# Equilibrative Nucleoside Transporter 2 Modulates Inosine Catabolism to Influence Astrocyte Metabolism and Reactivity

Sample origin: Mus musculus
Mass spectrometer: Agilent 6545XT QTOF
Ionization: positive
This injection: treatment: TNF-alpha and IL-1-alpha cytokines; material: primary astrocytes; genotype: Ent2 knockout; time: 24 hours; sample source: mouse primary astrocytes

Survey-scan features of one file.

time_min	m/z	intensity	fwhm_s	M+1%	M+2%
10.08	123.117	3.4e2	5	-	-
10.09	223.045	3.8e2	9	-	-
10.10	127.075	4.5e2	36	-	-
10.10	138.066	4.2e2	14	-	-
10.12	156.961	5.0e2	133	-	-
10.12	250.987	3.3e2	29	-	-
10.12	170.118	3.2e2	7	-	-
10.13	109.064	3.8e2	8	-	-
10.15	165.054	3.2e2	10	-	-
10.16	195.138	3.4e2	10	-	-
10.17	98.976	3.5e2	4	-	-
10.18	243.218	4.9e2	32	-	-
10.18	202.105	2.9e2	15	-	-
10.19	79.054	4.0e2	53	-	-
10.19	128.070	3.8e2	22	-	-
10.20	153.138	2.6e2	5	-	-
10.21	153.091	3.8e2	14	-	-
10.21	116.071	3.4e2	13	-	-
10.22	129.102	3.0e2	5	-	-
10.25	119.086	3.8e2	8	-	-
10.26	112.076	3.4e2	5	-	-
10.26	427.376	2.7e2	7	-	-
10.26	320.873	2.6e2	8	-	-
10.27	136.062	3.3e2	35	-	-
10.27	138.066	3.8e2	11	-	-
10.27	152.070	3.2e2	9	-	-
10.28	281.048	7.0e2	158	-	-
10.29	258.110	3.2e2	6	-	-
10.30	413.265	4.1e2	43	-	-
10.30	251.981	3.6e2	3	-	-
10.31	55.054	4.4e2	10	-	-
10.31	125.095	3.5e2	2	-	-
10.31	121.040	2.7e2	9	-	-
10.32	391.283	2.8e2	7	-	-
10.32	78.985	1.0e3	197	-	-
10.32	137.097	3.1e2	9	-	-
10.33	107.086	4.3e2	14	-	-
10.35	223.045	4.1e2	15	-	-
10.35	123.055	2.8e2	3	-	-
10.37	109.064	5.7e2	28	-	-
10.37	125.071	3.0e2	12	-	-
10.38	195.138	2.7e2	4	-	-
10.39	125.096	2.7e2	5	-	-
10.40	235.060	5.4e2	143	-	-
10.40	95.060	2.6e2	5	-	-
10.41	85.910	9.9e2	255	-	-
10.41	152.070	3.8e2	4	-	-
10.42	375.098	3.4e2	7	-	-
10.43	447.344	3.9e2	62	-	-
10.43	391.284	2.5e2	3	-	-
10.44	156.139	3.8e2	8	-	-
10.46	320.873	3.1e2	10	-	-
10.46	427.376	2.6e2	5	-	-
10.46	129.102	4.1e2	8	-	-
10.48	100.076	4.1e2	87	-	-
10.49	155.070	3.3e2	4	-	-
10.51	198.196	3.5e2	22	-	-
10.51	183.102	2.9e2	6	-	-
10.51	202.106	2.8e2	3	-	-
10.51	55.054	3.9e2	28	-	-
10.53	85.065	3.5e2	5	-	-
10.53	430.160	3.0e2	7	-	-
10.54	425.362	3.9e2	16	-	-
10.55	114.092	3.5e2	6	-	-
10.56	128.070	3.8e2	21	-	-
10.57	152.070	3.4e2	9	-	-
10.57	202.105	3.1e2	6	-	-
10.57	125.071	2.9e2	11	-	-
10.58	142.122	3.0e2	7	-	-
10.59	251.982	3.3e2	7	-	-
10.60	119.087	3.6e2	3	-	-
10.60	165.054	3.5e2	7	-	-
10.61	138.066	4.0e2	12	-	-
10.61	108.044	3.2e2	7	-	-
10.61	123.116	3.4e2	17	-	-
10.63	70.066	3.9e2	10	-	-
10.64	137.097	4.2e2	23	-	-
10.64	112.076	3.3e2	4	-	-
10.65	121.064	4.1e2	4	-	-
10.66	154.086	2.6e2	3	-	-
10.69	152.070	3.5e2	23	-	-
10.70	119.087	3.4e2	4	-	-
10.70	427.377	3.3e2	5	-	-
10.70	121.040	3.2e2	21	-	-
10.71	251.982	3.1e2	5	-	-
10.71	125.060	2.5e2	4	-	-
10.71	138.951	4.2e2	53	-	-
10.72	391.283	2.5e2	3	-	-
10.74	115.076	3.9e2	24	-	-
10.74	98.975	3.4e2	11	-	-
10.75	136.062	3.2e2	3	-	-
10.77	153.138	2.5e2	4	-	-
10.77	111.055	2.5e2	3	-	-
10.81	203.223	3.5e2	21	-	-
10.81	70.066	2.9e2	6	-	-
10.85	202.105	3.7e2	4	-	-
10.85	73.085	2.5e2	5	-	-
10.86	223.045	3.7e2	44	-	-
10.86	129.102	3.4e2	9	-	-
10.87	137.097	4.1e2	9	-	-
10.88	182.081	3.7e2	39	-	-
10.91	183.102	3.1e2	8	-	-
10.95	128.070	4.1e2	3	-	-
10.95	115.076	3.6e2	15	-	-
10.96	109.065	4.7e2	34	-	-
10.96	165.054	3.4e2	4	-	-
10.96	184.073	4.5e2	18	-	-
10.96	124.076	3.7e2	20	-	-
10.96	125.071	3.1e2	10	-	-
11.01	194.117	9.4e2	259	-	-
11.01	85.065	2.5e2	6	-	-
11.01	203.222	4.1e2	3	-	-
11.01	55.054	4.1e2	26	-	-
11.02	125.095	4.1e2	3	-	-
11.02	123.055	3.4e2	3	-	-
11.02	198.196	3.0e2	4	-	-
11.05	258.110	2.3e2	4	-	-
11.06	438.100	3.4e2	14	-	-
11.06	136.062	2.9e2	10	-	-
11.07	182.081	3.6e2	23	-	-
11.07	195.122	3.0e2	6	-	-
11.08	137.097	3.4e2	9	-	-
11.11	98.976	3.2e2	7	-	-
11.11	170.118	3.0e2	2	-	-
11.11	128.070	3.6e2	11	-	-
11.13	267.119	3.1e2	4	-	-
11.14	337.140	2.4e2	3	-	-
11.16	112.077	4.0e2	6	-	-
11.17	203.222	3.6e2	4	-	-
11.19	183.102	3.0e2	3	-	-
11.20	83.050	3.0e2	5	-	-
11.21	237.194	2.8e2	5	-	-
11.21	125.060	3.1e2	4	-	-
11.22	123.117	3.2e2	8	-	-
11.23	70.065	2.6e2	4	-	-
11.25	153.138	2.8e2	4	-	-
11.26	160.901	3.2e2	7	-	-
11.28	129.102	3.7e2	13	-	-
11.28	111.044	3.3e2	14	-	-
11.28	116.071	3.3e2	11	-	-
11.30	155.107	2.5e2	3	-	-
11.31	127.075	4.2e2	113	-	-
11.31	195.122	4.1e2	16	-	-
11.32	320.873	3.3e2	17	-	-
11.34	115.076	4.3e2	11	-	-
11.36	104.071	1.3e3	270	-	-
11.36	400.350	2.2e2	4	-	-
11.36	152.070	3.5e2	4	-	-
11.36	128.070	3.4e2	12	-	-
11.37	125.071	4.1e2	12	-	-
11.38	137.097	3.9e2	13	-	-
11.38	123.055	3.3e2	4	-	-
11.38	422.331	2.7e2	7	-	-
11.38	155.107	2.6e2	4	-	-
11.38	153.138	2.6e2	5	-	-
11.39	111.081	4.7e2	3	-	-
11.39	382.876	3.0e2	3	-	-
11.39	94.065	2.7e2	3	-	-
11.40	107.086	4.4e2	22	-	-
11.41	149.024	9.2e2	242	-	-
11.41	121.040	2.9e2	10	-	-
11.41	399.347	9.1e2	136	-	-
11.41	235.060	3.6e2	3	-	-
11.42	114.092	2.7e2	4	-	-
11.42	98.975	2.7e2	9	-	-
11.43	427.377	8.1e2	26	-	-
11.43	152.070	3.3e2	3	-	-
11.44	449.359	5.4e2	133	-	-
11.44	112.076	4.4e2	35	-	-
11.45	115.076	4.5e2	10	-	-
11.46	425.362	7.8e2	29	-	-
11.46	438.100	4.2e2	63	-	-
11.46	447.344	8.1e2	37	-	-
11.47	463.317	3.3e2	15	-	-
11.48	180.998	4.2e2	9	-	-
11.48	400.350	3.1e2	6	-	-
11.48	70.066	3.1e2	5	-	-
11.49	109.065	4.6e2	7	-	-
11.49	244.932	3.3e2	6	-	-
11.49	138.951	3.1e2	5	-	-
11.50	157.169	3.2e2	3	-	-
11.51	111.080	7.0e2	13	-	-
11.51	94.065	3.5e2	3	-	-
11.51	123.055	3.2e2	3	-	-
11.51	153.138	2.9e2	7	-	-
11.52	139.094	3.7e2	6	-	-
11.52	85.065	2.9e2	4	-	-
11.53	111.044	3.3e2	5	-	-
11.54	98.975	3.7e2	4	-	-
11.54	123.117	3.4e2	7	-	-
11.54	183.102	3.0e2	5	-	-
11.56	195.122	3.4e2	4	-	-
11.56	157.169	3.1e2	3	-	-
11.56	137.097	3.5e2	6	-	-
11.57	237.195	2.8e2	7	-	-
11.58	437.097	1.5e3	91	-	-
11.58	124.076	5.8e2	44	-	-
11.58	125.060	2.7e2	4	-	-
11.59	155.107	3.4e2	7	-	-
11.60	55.054	3.9e2	10	-	-
